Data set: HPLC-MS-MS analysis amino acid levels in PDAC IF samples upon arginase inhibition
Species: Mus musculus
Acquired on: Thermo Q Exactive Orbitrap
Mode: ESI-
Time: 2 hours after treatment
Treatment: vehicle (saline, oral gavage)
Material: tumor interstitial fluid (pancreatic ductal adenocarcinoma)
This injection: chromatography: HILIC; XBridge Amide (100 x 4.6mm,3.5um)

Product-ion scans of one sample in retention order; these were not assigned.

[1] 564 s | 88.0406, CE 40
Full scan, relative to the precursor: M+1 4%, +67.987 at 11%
+++, > 40 %: 88.0407 | +, ≤ 10 %: 83.3457, 68.9260, 66.7683, 62.3668

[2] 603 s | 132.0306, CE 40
+++, > 40 %: 115.0037, 88.0407, 78.0813 | ++, 10–40 %: 71.0139, 65.9227

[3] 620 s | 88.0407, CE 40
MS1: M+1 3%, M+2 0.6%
+++, > 40 %: 88.0407 | +, ≤ 10 %: 56.5882, 52.5167, 51.6725

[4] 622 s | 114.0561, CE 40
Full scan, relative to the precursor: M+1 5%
+++, > 40 %: 114.0562 | +, ≤ 10 %: 66.0351

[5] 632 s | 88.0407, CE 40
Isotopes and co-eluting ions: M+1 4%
+++, > 40 %: 88.0407 | +, ≤ 10 %: 85.2979, 80.1494, 56.4166

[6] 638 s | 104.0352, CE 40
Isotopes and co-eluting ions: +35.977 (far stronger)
+++, > 40 %: 104.0357, 74.0249, 72.0093

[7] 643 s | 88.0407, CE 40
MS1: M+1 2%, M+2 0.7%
+++, > 40 %: 88.0407 | +, ≤ 10 %: 71.0141, 66.1082, 63.6713, 53.0552

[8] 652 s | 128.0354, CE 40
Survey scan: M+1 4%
+++, > 40 %: 128.0356 | +, ≤ 10 %: 82.0302

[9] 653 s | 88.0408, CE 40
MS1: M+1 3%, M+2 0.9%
+++, > 40 %: 88.0408 | +, ≤ 10 %: 78.2566, 59.9661, 56.3216, 52.2113

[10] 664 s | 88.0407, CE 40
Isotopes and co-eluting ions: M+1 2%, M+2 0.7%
+++, > 40 %: 88.0407 | +, ≤ 10 %: 82.4964, 78.1982, 54.6582, 51.8835, 51.4049

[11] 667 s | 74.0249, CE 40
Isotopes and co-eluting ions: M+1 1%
+++, > 40 %: 74.0249 | +, ≤ 10 %: 50.1050

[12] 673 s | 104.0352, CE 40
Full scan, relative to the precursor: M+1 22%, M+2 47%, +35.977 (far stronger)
+++, > 40 %: 104.0353, 74.0248, 72.0092 | ++, 10–40 %: 60.0171, 58.0765, 52.0722

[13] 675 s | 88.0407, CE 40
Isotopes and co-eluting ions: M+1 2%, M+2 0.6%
+++, > 40 %: 88.0407 | +, ≤ 10 %: 71.0138, 70.8126, 62.3289, 58.6852

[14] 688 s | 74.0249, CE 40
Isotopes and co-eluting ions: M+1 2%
+++, > 40 %: 74.0249 | +, ≤ 10 %: 52.8159

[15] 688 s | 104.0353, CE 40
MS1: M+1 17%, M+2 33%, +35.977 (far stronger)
+++, > 40 %: 104.0357, 74.0250, 72.0092 | ++, 10–40 %: 70.0120, 59.0139

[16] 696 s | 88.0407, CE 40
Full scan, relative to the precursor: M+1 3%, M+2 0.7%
+++, > 40 %: 88.0407 | +, ≤ 10 %: 85.4631, 74.6289, 71.0139, 68.6681, 60.1395, 57.5361

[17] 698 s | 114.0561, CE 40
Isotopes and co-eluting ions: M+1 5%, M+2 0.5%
+++, > 40 %: 114.0561 | +, ≤ 10 %: 112.0404, 86.0251, 71.0139, 66.0350

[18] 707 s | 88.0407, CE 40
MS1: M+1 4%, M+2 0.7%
+++, > 40 %: 88.0407 | +, ≤ 10 %: 74.9646, 71.0136, 61.0622

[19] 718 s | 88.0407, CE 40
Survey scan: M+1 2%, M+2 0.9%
+++, > 40 %: 88.0408 | +, ≤ 10 %: 54.6089

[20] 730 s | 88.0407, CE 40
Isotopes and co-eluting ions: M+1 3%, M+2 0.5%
+++, > 40 %: 88.0407 | +, ≤ 10 %: 71.0140, 68.3815, 59.7898, 55.9090

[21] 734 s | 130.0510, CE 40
+++, > 40 %: 88.0407 | ++, 10–40 %: 130.0511

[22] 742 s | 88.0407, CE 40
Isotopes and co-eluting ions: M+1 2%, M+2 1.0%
+++, > 40 %: 88.0407 | +, ≤ 10 %: 84.1720, 83.4245, 78.4294, 71.0140, 66.8135, 64.2574, 64.0483, 60.6344

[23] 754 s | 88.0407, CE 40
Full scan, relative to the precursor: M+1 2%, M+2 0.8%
+++, > 40 %: 88.0407 | +, ≤ 10 %: 77.6591, 76.7873, 70.8109, 59.8479, 54.3248, 52.2266, 51.3418, 50.6322

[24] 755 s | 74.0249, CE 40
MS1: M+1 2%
+++, > 40 %: 74.0249

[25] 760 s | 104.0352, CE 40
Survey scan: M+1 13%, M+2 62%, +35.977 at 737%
+++, > 40 %: 104.0355, 74.0248, 72.0093 | ++, 10–40 %: 59.0135, 58.9583

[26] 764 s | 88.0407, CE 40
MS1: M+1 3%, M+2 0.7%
+++, > 40 %: 88.0407 | +, ≤ 10 %: 84.9267, 63.3688, 59.5481, 56.7863, 53.4967, 52.5023

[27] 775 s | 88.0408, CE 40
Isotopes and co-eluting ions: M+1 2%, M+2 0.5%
+++, > 40 %: 88.0407 | +, ≤ 10 %: 85.0066, 71.0140

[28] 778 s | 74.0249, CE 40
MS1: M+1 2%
+++, > 40 %: 74.0249 | +, ≤ 10 %: 59.8753

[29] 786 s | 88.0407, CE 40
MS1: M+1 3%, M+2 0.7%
+++, > 40 %: 88.0407 | +, ≤ 10 %: 81.9981, 81.1140, 50.9192

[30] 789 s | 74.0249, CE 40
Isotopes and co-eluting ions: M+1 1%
+++, > 40 %: 74.0249 | +, ≤ 10 %: 59.0479

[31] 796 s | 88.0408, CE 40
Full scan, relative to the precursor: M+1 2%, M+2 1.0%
+++, > 40 %: 88.0407 | +, ≤ 10 %: 78.0105, 71.0141, 58.9133

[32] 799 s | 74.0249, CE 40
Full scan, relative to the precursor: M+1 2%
+++, > 40 %: 74.0249

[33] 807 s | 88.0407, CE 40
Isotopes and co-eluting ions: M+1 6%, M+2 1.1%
+++, > 40 %: 88.0407 | +, ≤ 10 %: 80.1009, 69.0135, 54.9614

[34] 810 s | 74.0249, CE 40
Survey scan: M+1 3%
+++, > 40 %: 74.0249 | +, ≤ 10 %: 74.4876

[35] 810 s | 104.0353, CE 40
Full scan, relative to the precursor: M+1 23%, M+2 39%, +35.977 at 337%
+++, > 40 %: 104.0361, 74.0248, 72.0092, 59.0134 | ++, 10–40 %: 60.0171

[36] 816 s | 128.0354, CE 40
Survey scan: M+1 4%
+++, > 40 %: 128.0356 | +, ≤ 10 %: 84.0463

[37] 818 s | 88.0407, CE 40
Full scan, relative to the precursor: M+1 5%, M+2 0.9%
+++, > 40 %: 88.0407 | +, ≤ 10 %: 71.0142, 56.2598, 50.9150

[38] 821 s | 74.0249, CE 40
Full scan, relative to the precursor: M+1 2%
+++, > 40 %: 74.0249 | +, ≤ 10 %: 52.1998

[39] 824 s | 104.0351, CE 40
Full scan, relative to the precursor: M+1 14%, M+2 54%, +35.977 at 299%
+++, > 40 %: 104.0357, 74.0249, 72.0096, 59.0136 | ++, 10–40 %: 64.9298, 54.9993

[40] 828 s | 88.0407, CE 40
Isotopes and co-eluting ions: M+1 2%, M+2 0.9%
+++, > 40 %: 88.0407 | +, ≤ 10 %: 74.8839, 71.0139, 68.9789

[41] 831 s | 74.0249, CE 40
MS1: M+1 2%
+++, > 40 %: 74.0249

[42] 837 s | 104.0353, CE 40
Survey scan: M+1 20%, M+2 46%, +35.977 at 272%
+++, > 40 %: 104.0354, 74.0250, 72.0092 | ++, 10–40 %: 77.0398

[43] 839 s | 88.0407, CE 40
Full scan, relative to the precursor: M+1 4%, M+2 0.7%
+++, > 40 %: 88.0407 | +, ≤ 10 %: 76.5085, 71.0139

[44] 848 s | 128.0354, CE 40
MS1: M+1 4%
+++, > 40 %: 128.0355 | +, ≤ 10 %: 82.0301

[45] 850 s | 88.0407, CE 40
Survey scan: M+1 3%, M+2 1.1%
+++, > 40 %: 88.0407 | +, ≤ 10 %: 71.0140

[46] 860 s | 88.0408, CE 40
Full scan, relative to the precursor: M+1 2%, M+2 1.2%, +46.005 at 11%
+++, > 40 %: 88.0408 | +, ≤ 10 %: 71.0141, 69.8779, 58.0190

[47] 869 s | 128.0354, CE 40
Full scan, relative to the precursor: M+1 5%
+++, > 40 %: 128.0355 | +, ≤ 10 %: 82.0299

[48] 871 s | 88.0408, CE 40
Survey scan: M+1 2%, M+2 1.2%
+++, > 40 %: 88.0407 | +, ≤ 10 %: 71.0140, 69.0489, 68.0120

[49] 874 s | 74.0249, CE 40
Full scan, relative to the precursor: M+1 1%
+++, > 40 %: 74.0249

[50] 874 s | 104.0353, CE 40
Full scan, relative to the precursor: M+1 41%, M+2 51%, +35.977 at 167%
+++, > 40 %: 104.0357, 74.0250, 60.0171, 59.0138

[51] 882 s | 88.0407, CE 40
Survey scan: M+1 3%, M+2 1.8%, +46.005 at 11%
+++, > 40 %: 88.0407 | +, ≤ 10 %: 71.0139

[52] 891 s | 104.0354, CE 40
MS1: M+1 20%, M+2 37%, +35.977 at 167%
+++, > 40 %: 74.0249, 72.0091, 60.0170, 59.0136

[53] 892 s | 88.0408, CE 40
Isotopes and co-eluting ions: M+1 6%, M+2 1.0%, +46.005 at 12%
+++, > 40 %: 88.0407 | +, ≤ 10 %: 79.5567, 71.0139, 51.7439, 51.6098, 51.4179

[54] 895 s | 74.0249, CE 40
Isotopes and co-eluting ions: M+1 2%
+++, > 40 %: 74.0249 | +, ≤ 10 %: 66.5631
